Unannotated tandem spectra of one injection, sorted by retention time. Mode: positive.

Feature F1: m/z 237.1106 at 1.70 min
# Product m/z,relative abundance
237.110,1.000
177.091,0.066
202.085,0.063
99.044,0.051
95.049,0.049
191.106,0.043
135.080,0.042
168.074,0.041
219.102,0.040
159.081,0.040
161.096,0.032
158.048,0.032
109.065,0.029
173.096,0.029
185.058,0.028
131.086,0.028
167.070,0.028
107.086,0.027
219.136,0.026
121.065,0.024
134.071,0.024
149.096,0.024
79.054,0.023
111.080,0.023
133.102,0.023
191.143,0.022
113.060,0.022
147.081,0.022
213.922,0.021
167.106,0.019
137.061,0.019
195.100,0.019
98.031,0.018
90.960,0.018
96.908,0.017

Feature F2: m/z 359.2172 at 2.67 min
# Product m/z,relative abundance
359.218,1.000
327.192,0.217

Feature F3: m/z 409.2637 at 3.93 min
# Product m/z,relative abundance
109.065,1.000
99.044,0.893
125.096,0.811
123.081,0.805
107.086,0.700
93.070,0.634
95.049,0.568
85.065,0.568
137.096,0.529
165.091,0.525
149.097,0.518
99.080,0.507
145.102,0.501
97.065,0.491
105.070,0.471
119.086,0.461
133.102,0.457
81.070,0.449
111.080,0.446
205.122,0.446
135.081,0.444
141.092,0.409
109.101,0.403
153.092,0.389
95.086,0.385
121.101,0.369
373.198,0.367
83.049,0.362
155.107,0.344
151.112,0.344
139.075,0.338
125.060,0.336
391.211,0.330
115.075,0.314
127.075,0.309
161.096,0.309

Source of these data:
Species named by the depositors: Homo sapiens
Mass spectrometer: Q Exactive
Extract: ethanol
Setting: house
Material: surface swab
Study: Homechem LCMS data
